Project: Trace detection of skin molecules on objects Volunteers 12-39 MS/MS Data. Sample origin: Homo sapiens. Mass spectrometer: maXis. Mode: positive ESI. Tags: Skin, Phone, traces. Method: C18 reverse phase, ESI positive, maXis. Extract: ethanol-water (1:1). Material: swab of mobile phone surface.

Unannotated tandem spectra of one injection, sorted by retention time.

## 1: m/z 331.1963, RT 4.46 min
strong (>30%): 125.088 128.068 135.114 145.085 146.100 157.102 157.123 171.084 185.094 190.975 197.164 203.109 203.140 204.070 204.109 217.094 226.219 227.139 234.077 234.123 243.176 245.155 251.142 253.106 254.239 259.144 263.731 293.192 298.115 299.150 301.100 303.125 309.173 315.184 318.107 329.249

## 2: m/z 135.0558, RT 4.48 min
strong (>30%): 97.994 107.084

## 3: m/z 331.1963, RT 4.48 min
strong (>30%): 98.028 111.118 117.110 145.097 159.117 173.134 185.107 185.128 187.117 190.074 202.918 203.108 204.111 219.094 226.129 227.138 232.925 235.094 238.138 269.178 289.106 289.143 291.125 297.192 324.211
medium (5-30%): 89.963 157.092 160.117 174.133 197.085 199.033 199.159 205.826 245.183 294.210 329.219

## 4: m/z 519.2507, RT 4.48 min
strong (>30%): 173.079 201.110 373.185
medium (5-30%): 111.042 111.076 113.050 129.054 130.059 137.058 162.104 167.107 168.108 174.083 175.081 220.132 227.120 227.183 246.152 263.118 291.182 307.186 317.178 329.168 334.166 374.189 389.206 486.290 498.194 501.226 502.230 504.217 505.290 507.532 516.269 517.268 517.312

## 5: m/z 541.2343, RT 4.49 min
strong (>30%): 133.085 163.072 269.145 299.101 299.903 300.355 303.669 326.127 369.149 384.189 442.474 450.240 498.486 507.519 507.980 509.994 519.025 531.352 539.275
medium (5-30%): 155.084 168.093 206.774 210.116 221.165 283.119 319.140 321.945 337.241 395.178 407.502 413.930 457.207 477.212 488.358 523.319 539.224

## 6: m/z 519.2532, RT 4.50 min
strong (>30%): 173.081 201.113 373.181 501.228
medium (5-30%): 101.065 111.038 129.046 129.064 155.072 170.969 177.985 183.102 237.148 249.141 275.136 277.115 289.201 301.096 312.057 321.928 329.165 345.150 374.196 375.186 381.260 401.236 431.176 484.276 498.490 500.492 502.241 511.617 517.228 517.276 517.312 519.252

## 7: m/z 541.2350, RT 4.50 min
strong (>30%): 101.059 102.068 124.080 155.072 190.116 298.177 369.152 395.171 498.493 498.995 519.016 538.338 538.786
medium (5-30%): 123.038 163.069 173.079 173.111 180.106 207.035 211.098 269.165 282.126 301.117 377.905 380.100 393.266 398.175 454.920 456.027 468.202 483.200 499.029 507.491 507.510 509.994 539.368

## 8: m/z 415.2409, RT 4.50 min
strong (>30%): 97.097 125.099 147.111 153.164 154.093 159.107 167.071 171.101 173.074 189.037 195.098 209.112 209.143 217.103 227.136 237.069 259.060 269.145 270.145 271.152 275.165 282.163 311.102 313.140 314.280 335.199 355.186 356.187 359.249 371.223 375.192 394.169 412.310 413.177 413.210 413.680

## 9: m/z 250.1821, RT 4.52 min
strong (>30%): 95.087 121.101 167.915 179.106 199.145 208.945 220.085 232.068 233.117 250.180
medium (5-30%): 115.959 125.090 185.036 205.168 210.220 219.177 236.181 237.069 245.068

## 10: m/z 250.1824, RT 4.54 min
strong (>30%): 95.087 102.062 121.099 174.080 174.101 174.149 179.109 185.080 189.165 193.199 229.099

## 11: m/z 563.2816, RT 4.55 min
strong (>30%): 111.042 173.081 201.112 217.103 345.154 373.178 417.210 418.213 545.261
medium (5-30%): 129.056 137.060 147.065 155.072 165.113 174.085 177.113 181.052 198.089 199.095 218.109 221.145 235.122 245.133 327.133 337.113 346.147 346.161 373.202 374.191 400.284 435.228 448.272 461.242 494.928 527.211 544.404

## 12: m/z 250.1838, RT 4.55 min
strong (>30%): 153.041 174.091 188.092 220.049 229.120

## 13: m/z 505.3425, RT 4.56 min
strong (>30%): 81.069 89.075 298.181 316.141 353.250 464.041 490.253 502.540 503.294
medium (5-30%): 102.063 123.041 129.053 174.091 177.111 201.117 215.133 221.157 227.033 267.129 305.140 319.190 323.117 333.160 346.151 357.182 359.079 376.209 395.295 396.237 419.084 428.084 431.213 455.204 487.168 503.222

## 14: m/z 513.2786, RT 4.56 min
strong (>30%): 89.062 102.067 112.086 121.105 146.098 149.108 171.060 181.121 189.097 207.779 212.107 213.116 221.151 241.096 245.112 258.244 273.068 285.234 288.164 295.149 305.105 312.774 323.129 326.055 335.160 357.708 366.228 369.088 401.762 417.011 465.109 477.284 485.247 510.253 511.176 511.261

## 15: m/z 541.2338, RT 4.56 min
strong (>30%): 101.061 129.046 133.082 145.092 146.095 173.087 177.089 205.113 223.892 228.169 264.819 299.113 323.121 325.161 326.152 342.929 355.264 361.207 369.150 370.166 374.206 407.173 451.211 453.942 480.480 494.676 498.494 500.469 507.487 508.025 510.475 513.296 524.348 527.485 538.347 539.237

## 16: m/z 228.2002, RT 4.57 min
strong (>30%): 81.069 95.085 109.100 113.131 115.115 153.075 155.119 175.149 199.072 200.134 204.963 211.170 212.135
medium (5-30%): 90.059 96.088 115.074 119.081 121.103 129.089 133.099 149.127 150.132 151.149 152.152 156.106 157.017 165.166 176.150 177.193 185.144 193.170 193.180 203.973 209.120 212.168 221.092

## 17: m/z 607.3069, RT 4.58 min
strong (>30%): 111.043 129.053 155.068 173.081 174.083 201.111 217.107 261.134 373.188 389.181 417.217 462.241 501.228 589.281 605.312
medium (5-30%): 83.052 124.075 188.106 211.175 243.159 255.096 265.143 329.148 345.148 390.223 430.482 461.240 466.289 502.234 545.258 580.200 590.291 598.180 598.506 604.729 605.381

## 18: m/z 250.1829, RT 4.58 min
strong (>30%): 111.124 139.041 145.102 153.070 169.988 176.083 177.071 194.123 197.043 205.005 228.122 231.008 238.104 244.085

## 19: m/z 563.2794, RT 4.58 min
strong (>30%): 155.074 173.079 201.105 217.110 345.145 373.188 374.189 417.214 418.211 545.270 561.324
medium (5-30%): 97.099 129.055 131.128 140.115 157.072 173.027 173.056 174.081 183.102 210.122 219.109 219.165 221.133 252.154 329.146 335.181 346.177 376.228 397.219 416.215 438.220 463.300 491.933 527.244 546.269

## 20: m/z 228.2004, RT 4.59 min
strong (>30%): 83.089 93.071 95.085 97.101 99.046 109.099 111.078 119.084 123.117 129.094 163.113 171.112 175.152 176.145 193.160 194.118 204.965 211.175 212.173
medium (5-30%): 85.064 94.072 97.060 101.055 111.120 123.081 124.120 134.103 135.054 147.116 148.115 149.139 151.112 171.141 186.975 194.062 212.078

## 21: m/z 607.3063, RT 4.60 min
strong (>30%): 173.079 217.107 261.131 373.183 589.285 590.289
medium (5-30%): 80.052 111.042 111.090 133.085 146.093 149.064 166.077 168.110 183.103 228.131 249.151 262.128 265.157 290.176 329.155 329.782 365.175 367.859 393.214 418.206 461.233 467.015 505.809 534.078 543.745 594.795 598.049 605.320 605.330 605.375

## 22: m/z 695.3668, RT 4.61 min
strong (>30%): 139.060 155.069 173.083 203.068 219.115 261.132 389.184 407.241 417.217 589.288 651.356 661.988 677.349 678.325 691.892
medium (5-30%): 155.027 217.112 236.099 266.178 271.096 275.162 292.157 293.283 367.188 373.184 384.201 389.242 419.242 433.206 438.182 523.178 563.306 634.352 642.688 663.760 685.702

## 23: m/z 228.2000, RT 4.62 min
strong (>30%): 109.102 193.159 211.170 228.196
medium (5-30%): 90.976 95.087 97.063 97.102 109.067 111.078 121.099 129.082 133.101 141.955 150.991 151.143 152.144 153.060 155.105 165.118 166.049 175.150 176.146 176.212 186.958 191.107 191.140 195.158 204.960 207.118 209.074 210.197 210.826 211.127 212.177 216.082

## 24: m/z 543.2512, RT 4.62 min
strong (>30%): 543.244
medium (5-30%): 91.091 97.064 109.947 124.053 136.007 155.070 173.084 188.095 190.091 204.076 209.069 250.915 257.108 260.159 273.121 278.149 283.128 339.968 345.152 357.205 368.058 370.151 395.167 395.488 398.211 413.171 439.195 447.932 450.300 478.247 498.572 507.504 521.002 541.229 541.280

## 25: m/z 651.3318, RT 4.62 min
strong (>30%): 155.065 155.097 173.082 217.106 373.182 417.212 433.217 545.276 633.305 633.359 645.728 649.361
medium (5-30%): 100.896 129.060 154.088 260.823 261.133 265.106 275.132 287.155 289.163 297.134 301.094 346.156 389.178 389.211 423.272 424.488 451.237 524.321 530.244 590.293 605.378 607.276 621.749 622.329

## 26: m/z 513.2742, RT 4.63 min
strong (>30%): 110.097 121.108 123.043 136.089 141.056 167.058 181.113 186.109 189.094 191.104 192.070 199.140 209.097 213.177 241.121 245.155 265.080 285.120 287.688 289.154 325.122 345.128 361.193 381.124 408.209 411.507 422.242 433.247 456.151 467.260 474.722 477.295 479.261 483.226 511.242 511.707

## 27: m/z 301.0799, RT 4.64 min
strong (>30%): 128.111 137.063 145.124 229.115 255.214 301.081
medium (5-30%): 85.065 120.060 121.106 136.886 146.035 147.063 182.930 198.056 200.155 203.040 208.960 238.986 241.004 250.289 251.076 269.156 276.933 282.117 283.170 284.224 285.168 285.688 291.075 299.223 299.247

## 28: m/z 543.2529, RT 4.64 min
strong (>30%): 109.073 137.070 146.175 155.082 173.080 231.154 250.188 257.094 308.188 310.878 341.690 361.219 369.154 395.478 473.445 498.492 498.977 529.324 541.226 541.254 541.268 541.657
medium (5-30%): 133.090 177.988 194.104 223.161 249.104 285.097 285.201 306.173 430.141 498.217 510.000 511.014 519.002 540.843

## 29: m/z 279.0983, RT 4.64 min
strong (>30%): 201.047
medium (5-30%): 87.045 87.874 95.087 162.099 173.129 175.109 183.100 202.049 203.145 211.078 215.075 215.177 219.054 220.935 230.097 239.168 240.181 277.188

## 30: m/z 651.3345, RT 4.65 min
strong (>30%): 173.078 217.106 345.160 371.228 418.221 433.203 435.162 633.313
medium (5-30%): 137.025 157.087 164.110 174.090 188.092 201.099 201.123 208.118 217.060 218.127 235.119 250.796 276.216 293.138 307.169 325.991 327.141 373.108 373.189 375.241 419.207 435.254 453.153 455.166 523.252 589.286 594.369 649.360

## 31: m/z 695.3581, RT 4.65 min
strong (>30%): 155.068 173.083 199.095 215.154 217.105 245.141 261.134 287.102 327.166 345.157 367.658 389.178 389.242 415.231 417.220 436.254 479.309 561.242 589.287 605.280 635.295 651.372 652.368 677.344 692.380 692.438 693.076
medium (5-30%): 284.882 308.170 323.157 364.200 390.186 425.235 516.361 589.367 652.756

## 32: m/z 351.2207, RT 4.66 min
strong (>30%): 111.084 113.135 125.054 129.058 155.075 165.024 169.105 173.080 183.097 202.163 207.101 219.115 231.926 233.054 238.206 240.094 245.072 249.183 265.151 266.143 285.191 286.146 287.189 293.111 295.263 297.193 301.156 306.135 314.109 314.222 320.229 334.163 337.169 344.718 349.195 349.237

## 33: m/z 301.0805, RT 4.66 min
strong (>30%): 76.907 98.067 103.061 108.050 111.046 113.099 129.053 137.058 142.066 153.130 168.008 171.139 173.020 182.205 184.115 200.112 203.055 205.131 207.178 215.122 219.024 226.222 229.121 237.100 238.209 244.092 247.168 259.111 260.124 263.122 264.106 264.976 265.248 279.145 286.260 299.181

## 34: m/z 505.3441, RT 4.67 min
strong (>30%): 117.091 171.097 182.116 197.086 235.144 241.088 265.151 297.179 306.142 307.176 351.165 353.143 371.201 403.063 408.930 432.264 447.263 454.297 491.445 497.330 502.333 503.266 503.316
medium (5-30%): 97.099 129.049 129.067 245.146 277.131 277.178 306.198 345.187 347.222 368.123 386.243 447.154 502.254

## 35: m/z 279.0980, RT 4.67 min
strong (>30%): 123.081 144.982 149.040 155.072 173.048 176.062 179.818 201.049 209.155 219.051 225.101 239.122 245.075 257.127 258.005 263.209 273.105 277.168
medium (5-30%): 265.096

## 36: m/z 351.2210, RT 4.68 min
strong (>30%): 93.069 113.095 128.023 133.106 139.067 141.066 156.072 163.108 167.115 173.090 187.115 189.128 193.012 199.098 229.033 232.026 233.078 233.145 260.008 267.098 269.179 285.208 287.152 297.121 303.216 307.222 311.106 315.213 317.176 327.134 330.068 333.099 333.157 348.840 349.156 349.199

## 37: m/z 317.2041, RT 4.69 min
strong (>30%): 111.041 111.088 142.045 173.132 206.123 254.205 263.967 267.305 281.178 299.186 317.205
medium (5-30%): 89.066 93.071 95.083 97.069 101.060 109.096 129.050 130.063 135.121 153.149 171.133 175.108 185.128 189.149 197.130 203.105 222.119 230.079 244.207 289.205 295.102 299.216 300.187 301.186 315.086

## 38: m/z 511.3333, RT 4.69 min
strong (>30%): 89.060 111.051 113.059 162.984 163.072 167.073 173.098 189.160 196.098 234.151 235.083 240.230 241.053 242.234 256.155 267.023 321.147 334.799 337.188 345.139 345.176 355.100 357.174 382.694 384.186 436.175 440.196 444.076 462.254 472.861 474.298 480.290 495.308 496.310 509.173 509.314

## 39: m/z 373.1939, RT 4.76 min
strong (>30%): 155.072 173.081
medium (5-30%): 101.060 111.045 112.045 129.055 156.077 174.082 227.124 245.137 371.191 371.247
weak (<5%): 183.098

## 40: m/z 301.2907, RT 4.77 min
strong (>30%): 240.233
medium (5-30%): 241.236
weak (<5%): 183.173
